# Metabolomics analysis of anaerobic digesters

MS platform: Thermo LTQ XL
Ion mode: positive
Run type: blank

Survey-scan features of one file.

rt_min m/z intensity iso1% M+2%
19.51 81.044 7.6e3 - -
19.51 207.159 6.4e3 - -
19.54 164.106 8.1e4 - -
19.54 200.028 1.0e4 - -
19.54 139.991 6.9e3 - -
19.56 158.996 1.0e5 - -
19.56 98.975 1.5e4 - -
19.57 165.109 2.7e5 - -
19.57 330.336 1.1e4 - -
19.58 325.073 1.7e4 - -
19.58 222.005 9.5e3 - -
19.60 140.001 3.3e5 - -
19.62 200.019 1.1e4 - -
19.63 140.001 3.0e5 - -
19.63 64.015 1.4e5 - -
19.63 164.118 2.0e4 - -
19.63 384.082 2.0e4 - -
19.63 194.117 5.0e3 - -
19.64 202.027 5.7e3 - -
19.67 406.202 7.3e3 - -
19.67 328.320 7.2e3 - -
19.69 81.987 3.8e4 - -
19.69 166.116 9.4e3 - -
19.69 289.113 8.6e3 - -
19.69 222.152 6.2e3 - -
19.69 114.893 5.3e3 - -
19.70 60.057 1.3e4 - -
19.70 104.107 1.1e4 - -
19.70 81.044 7.7e3 - -
19.70 123.093 6.4e3 - -
19.72 286.105 1.5e4 - -
19.72 195.122 8.7e3 - -
19.72 414.953 7.9e3 - -
19.72 240.999 5.0e3 - -
19.75 164.123 8.3e3 - -
19.76 268.097 2.4e4 - -
19.76 172.152 1.0e4 - -
19.76 241.528 8.2e3 - -
19.76 109.076 8.2e3 - -
19.78 286.122 1.0e4 - -
19.78 163.132 8.8e3 - -
19.79 167.963 7.4e3 - -
19.81 120.966 1.1e4 - -
19.83 164.119 1.8e4 - -
19.83 112.896 1.8e4 - -
19.83 95.024 7.9e3 - -
19.84 164.103 2.5e4 - -
19.84 212.086 1.2e4 - -
19.84 306.263 1.1e4 - -
19.84 378.321 7.5e3 - -
19.84 268.943 5.3e3 - -
19.86 141.005 9.8e3 - -
19.86 139.991 8.1e3 - -
19.86 105.042 7.1e3 - -
19.87 286.106 1.6e4 - -
19.87 391.224 7.4e3 - -
19.88 146.093 1.8e4 - -
19.88 114.892 1.2e4 - -
19.88 449.215 5.7e3 - -
19.90 286.120 3.2e4 - -
19.90 286.108 1.8e4 - -
19.90 114.091 1.8e4 - -
19.90 155.154 9.7e3 - -
19.90 166.116 9.3e3 - -
19.90 256.952 8.7e3 - -
19.90 277.104 5.7e3 - -
19.91 198.950 9.3e3 - -
19.91 406.202 7.8e3 - -
19.93 165.109 2.9e5 - -
19.93 164.171 1.5e4 - -
19.93 222.004 9.1e3 - -
19.96 158.996 1.4e5 - -
19.96 112.895 2.5e4 - -
19.96 207.159 8.1e3 - -
19.96 321.130 7.4e3 - -
19.96 269.100 6.3e3 - -
19.97 136.940 6.5e4 - -
19.97 77.071 1.5e4 - -
19.97 463.302 1.4e4 - -
19.97 590.424 1.1e4 - -
19.99 287.116 1.4e5 - -
19.99 507.328 1.2e4 - -
19.99 56.049 1.1e4 - -
19.99 83.060 9.9e3 - -
19.99 482.404 6.3e3 - -
20.00 268.103 1.2e4 - -
20.00 164.092 7.5e3 - -
20.02 81.044 6.3e3 - -
20.03 178.125 2.7e4 - -
20.05 104.107 1.5e4 - -
20.05 411.321 1.1e4 - -
20.05 158.986 7.7e3 - -
20.05 286.098 7.3e3 - -
20.05 568.331 6.7e3 - -
20.06 325.072 1.7e4 - -
20.06 204.141 1.2e4 - -
20.06 131.162 9.3e3 - -
20.09 267.171 6.9e3 - -
20.09 305.087 5.7e3 - -
20.11 165.109 3.3e5 - -
